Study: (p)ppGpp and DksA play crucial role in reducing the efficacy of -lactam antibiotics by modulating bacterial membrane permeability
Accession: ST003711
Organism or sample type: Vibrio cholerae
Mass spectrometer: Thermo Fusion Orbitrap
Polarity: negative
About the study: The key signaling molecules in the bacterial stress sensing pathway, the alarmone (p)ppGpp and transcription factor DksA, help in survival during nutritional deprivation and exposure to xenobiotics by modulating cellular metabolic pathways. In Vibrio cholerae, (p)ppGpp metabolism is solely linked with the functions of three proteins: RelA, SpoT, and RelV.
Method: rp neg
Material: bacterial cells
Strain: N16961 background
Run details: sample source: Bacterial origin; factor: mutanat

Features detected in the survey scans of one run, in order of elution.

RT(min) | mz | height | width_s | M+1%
9.27 | 280.9854 | 1.3e4 | 18 | -
9.29 | 349.0089 | 1.9e4 | 30 | -
9.29 | 310.9932 | 1.9e4 | 27 | -
9.29 | 336.9891 | 1.3e4 | 12 | -
9.29 | 503.0338 | 1.0e4 | 7 | -
9.29 | 483.0286 | 1.0e4 | 41 | -
9.29 | 439.0386 | 9.9e3 | 9 | -
9.32 | 417.0167 | 3.8e4 | 53 | -
9.32 | 515.0144 | 3.5e4 | 54 | -
9.32 | 397.0104 | 3.1e4 | 50 | -
9.32 | 421.0111 | 2.7e4 | 68 | -
9.32 | 429.0165 | 2.6e4 | 52 | -
9.32 | 345.0148 | 2.1e4 | 27 | -
9.32 | 479.0336 | 2.0e4 | 45 | -
9.32 | 435.0272 | 1.6e4 | 41 | -
9.32 | 454.9776 | 1.6e4 | 37 | -
9.32 | 543.0460 | 1.6e4 | 23 | -
9.35 | 375.0060 | 3.8e4 | 32 | -
9.35 | 104.9537 | 3.8e4 | 188 | -
9.35 | 334.9935 | 3.8e4 | 50 | -
9.35 | 449.0230 | 3.7e4 | 48 | -
9.35 | 411.0068 | 3.4e4 | 46 | -
9.35 | 518.9897 | 3.0e4 | 55 | -
9.35 | 439.0012 | 2.9e4 | 64 | -
9.35 | 533.0417 | 2.9e4 | 50 | -
9.35 | 471.0079 | 2.9e4 | 57 | -
9.35 | 393.0162 | 2.8e4 | 41 | -
9.35 | 483.0449 | 2.8e4 | 46 | -
9.35 | 481.0291 | 2.7e4 | 52 | -
9.35 | 503.0145 | 2.6e4 | 61 | -
9.35 | 424.9861 | 2.6e4 | 46 | -
9.35 | 529.0300 | 2.5e4 | 50 | -
9.35 | 453.0175 | 2.3e4 | 55 | -
9.35 | 485.0240 | 2.2e4 | 54 | -
9.35 | 448.9862 | 1.8e4 | 77 | -
9.35 | 511.0397 | 1.8e4 | 34 | -
9.35 | 461.0228 | 1.7e4 | 48 | -
9.35 | 577.0318 | 1.7e4 | 39 | -
9.35 | 368.9992 | 1.6e4 | 7 | -
9.35 | 383.0308 | 1.2e4 | 11 | -
9.38 | 356.9957 | 3.2e4 | 25 | -
9.38 | 290.9874 | 2.9e4 | 53 | -
9.38 | 366.9994 | 2.8e4 | 36 | -
9.38 | 392.9806 | 2.8e4 | 23 | -
9.38 | 381.0151 | 2.5e4 | 36 | -
9.38 | 362.9877 | 2.5e4 | 43 | -
9.38 | 515.0511 | 2.1e4 | 43 | -
9.38 | 425.0226 | 1.8e4 | 41 | -
9.38 | 391.0201 | 1.4e4 | 21 | -
9.38 | 421.0285 | 1.4e4 | 25 | -
9.38 | 328.9039 | 1.1e4 | 78 | -
9.41 | 378.9834 | 2.0e4 | 20 | -
9.41 | 336.9730 | 2.0e4 | 20 | -
9.41 | 369.0151 | 1.7e4 | 25 | -
9.47 | 394.9944 | 2.9e4 | 43 | -
9.47 | 330.9998 | 2.7e4 | 25 | -
9.47 | 364.9849 | 2.5e4 | 14 | -
9.47 | 481.3132 | 2.5e4 | 20 | -
9.47 | 467.0333 | 1.8e4 | 41 | -
9.47 | 342.9795 | 1.5e4 | 11 | -
9.50 | 400.9855 | 3.1e4 | 43 | -
9.50 | 579.0272 | 3.0e4 | 50 | -
9.50 | 443.0132 | 2.9e4 | 41 | -
9.50 | 363.0056 | 2.8e4 | 29 | -
9.50 | 475.0194 | 2.7e4 | 45 | -
9.50 | 387.0059 | 2.6e4 | 37 | -
9.50 | 401.0215 | 2.5e4 | 34 | -
9.50 | 562.9955 | 2.5e4 | 61 | -
9.50 | 131.9442 | 1.7e4 | 59 | -
9.50 | 498.9837 | 1.3e4 | 45 | -
9.50 | 495.0447 | 1.3e4 | 32 | -
9.53 | 428.9973 | 3.5e4 | 41 | -
9.53 | 380.9962 | 2.8e4 | 25 | -
9.53 | 461.0038 | 2.5e4 | 48 | -
9.53 | 384.9901 | 2.4e4 | 48 | -
9.53 | 431.0143 | 2.4e4 | 98 | -
9.53 | 439.0190 | 2.4e4 | 43 | -
9.53 | 409.0103 | 1.9e4 | 39 | -
9.53 | 463.0384 | 1.7e4 | 43 | -
9.53 | 489.0353 | 1.6e4 | 18 | -
9.56 | 464.9979 | 3.7e4 | 48 | -
9.56 | 447.0073 | 3.6e4 | 46 | -
9.56 | 399.0058 | 3.6e4 | 34 | -
9.56 | 488.9985 | 3.3e4 | 50 | -
9.56 | 368.9792 | 2.6e4 | 52 | -
9.56 | 479.0136 | 2.6e4 | 57 | -
9.56 | 513.0353 | 2.2e4 | 48 | -
9.56 | 611.0333 | 2.2e4 | 46 | -
9.56 | 480.9926 | 2.2e4 | 70 | -
9.56 | 438.9826 | 2.1e4 | 50 | -
9.56 | 567.0268 | 2.1e4 | 48 | -
9.56 | 613.0122 | 1.9e4 | 75 | -
9.56 | 441.0164 | 1.7e4 | 23 | -
9.59 | 432.9917 | 3.7e4 | 52 | -
9.59 | 493.0102 | 3.6e4 | 41 | -
9.59 | 508.9857 | 3.5e4 | 45 | -
9.59 | 419.0123 | 3.5e4 | 34 | -
9.59 | 547.0207 | 3.4e4 | 50 | -
9.59 | 529.0107 | 3.4e4 | 48 | -
9.59 | 632.9989 | 3.2e4 | 39 | -
9.59 | 497.0043 | 3.1e4 | 54 | -
9.59 | 450.9825 | 3.1e4 | 39 | -
9.59 | 427.0009 | 2.6e4 | 45 | -
9.59 | 476.9795 | 2.5e4 | 36 | -
9.59 | 561.0364 | 2.5e4 | 55 | -
9.59 | 585.0177 | 2.2e4 | 57 | -
9.59 | 627.0451 | 2.2e4 | 37 | -
9.59 | 643.0396 | 2.1e4 | 37 | -
9.59 | 595.0219 | 1.8e4 | 64 | -
9.59 | 433.0281 | 1.8e4 | 27 | -
9.59 | 549.0358 | 1.7e4 | 20 | -
9.59 | 418.9762 | 1.4e4 | 23 | -
9.62 | 583.0020 | 3.7e4 | 45 | -
9.62 | 521.0049 | 3.3e4 | 52 | -
9.62 | 511.0008 | 3.3e4 | 41 | -
9.62 | 449.1502 | 3.2e4 | 11 | -
9.62 | 352.9840 | 3.1e4 | 39 | -
9.62 | 679.0209 | 3.1e4 | 30 | -
9.62 | 404.9969 | 3.0e4 | 37 | -
9.62 | 629.0240 | 3.0e4 | 46 | -
9.62 | 565.0478 | 2.9e4 | 45 | -
9.62 | 514.9950 | 2.9e4 | 50 | -
9.62 | 511.0200 | 2.9e4 | 43 | -
9.62 | 545.0047 | 2.8e4 | 59 | -
9.62 | 495.0077 | 2.8e4 | 61 | -
9.62 | 647.0510 | 2.7e4 | 37 | -
9.62 | 553.0114 | 2.7e4 | 50 | -
9.62 | 348.9902 | 2.7e4 | 16 | -
9.62 | 577.0114 | 2.6e4 | 54 | -
9.62 | 451.0188 | 2.6e4 | 39 | -
9.62 | 456.9915 | 2.6e4 | 57 | -
9.62 | 509.0044 | 2.5e4 | 50 | -
9.62 | 543.0263 | 2.5e4 | 54 | -
9.62 | 506.9890 | 2.5e4 | 39 | -
9.62 | 535.0205 | 2.4e4 | 48 | -
9.62 | 478.9944 | 2.4e4 | 50 | -
9.62 | 571.0019 | 2.3e4 | 52 | -
9.62 | 568.9867 | 2.1e4 | 52 | -
9.62 | 693.0364 | 2.1e4 | 39 | -
9.62 | 486.9836 | 2.1e4 | 61 | -
9.62 | 459.0072 | 2.1e4 | 52 | -
9.62 | 661.0301 | 2.1e4 | 41 | -
9.62 | 530.9892 | 1.9e4 | 62 | -
9.62 | 541.0300 | 1.8e4 | 52 | -
9.62 | 493.0292 | 1.8e4 | 41 | -
9.62 | 547.0573 | 1.8e4 | 39 | -
9.62 | 631.0027 | 1.7e4 | 70 | -
9.62 | 457.0291 | 1.7e4 | 30 | -
9.62 | 581.0427 | 1.7e4 | 20 | -
9.62 | 591.0083 | 1.7e4 | 39 | -
9.62 | 659.0511 | 1.7e4 | 32 | -
9.62 | 593.0427 | 1.7e4 | 43 | -
9.62 | 579.0637 | 1.6e4 | 34 | -
9.62 | 320.9779 | 1.5e4 | 36 | -
9.65 | 416.9967 | 3.8e4 | 39 | -
9.65 | 469.0092 | 3.7e4 | 34 | -
9.65 | 665.0418 | 3.6e4 | 32 | -
9.65 | 565.0114 | 3.4e4 | 54 | -
9.65 | 647.0146 | 3.2e4 | 41 | -
9.65 | 550.9957 | 3.1e4 | 57 | -
9.65 | 645.0356 | 2.8e4 | 36 | -
9.65 | 507.0260 | 2.6e4 | 37 | -
9.65 | 697.0478 | 2.6e4 | 29 | -
9.65 | 559.0206 | 2.5e4 | 55 | -
9.65 | 695.0325 | 2.4e4 | 37 | -
9.65 | 679.0570 | 2.4e4 | 32 | -
9.65 | 395.0125 | 2.3e4 | 32 | -
9.65 | 659.0146 | 2.3e4 | 32 | -
9.65 | 444.9917 | 2.3e4 | 50 | -
9.65 | 617.0240 | 2.3e4 | 48 | -
9.65 | 677.0419 | 2.3e4 | 36 | -
9.65 | 597.0543 | 2.1e4 | 45 | -
9.65 | 442.9953 | 2.1e4 | 57 | -
9.65 | 697.0115 | 2.1e4 | 46 | -
9.65 | 477.0170 | 2.1e4 | 70 | -
9.65 | 653.0054 | 1.9e4 | 41 | -
9.65 | 517.0301 | 1.9e4 | 55 | -
9.65 | 641.0238 | 1.8e4 | 34 | -
9.65 | 629.0604 | 1.7e4 | 23 | -
9.65 | 675.0459 | 1.6e4 | 29 | -
9.65 | 402.9810 | 1.6e4 | 23 | -
9.65 | 521.0419 | 1.6e4 | 13 | -
9.65 | 644.9993 | 1.5e4 | 39 | -
9.65 | 525.0354 | 1.4e4 | 27 | -
9.68 | 531.0260 | 3.3e4 | 45 | -
9.68 | 457.0095 | 3.1e4 | 32 | -
9.68 | 413.0044 | 2.9e4 | 71 | -
9.68 | 414.9817 | 2.8e4 | 20 | -
9.68 | 715.0387 | 2.7e4 | 39 | -
9.68 | 412.9854 | 2.6e4 | 46 | -
9.68 | 489.0163 | 2.4e4 | 48 | -
9.68 | 425.0047 | 2.2e4 | 57 | -
9.68 | 575.0143 | 2.2e4 | 45 | -
9.68 | 488.9796 | 1.9e4 | 36 | -
9.68 | 474.9825 | 1.7e4 | 45 | -
9.68 | 667.0210 | 1.6e4 | 45 | -
9.68 | 663.0086 | 1.5e4 | 54 | -
9.68 | 623.0331 | 1.3e4 | 12 | -
9.71 | 449.0030 | 3.4e4 | 34 | -
9.71 | 615.0449 | 3.3e4 | 43 | -
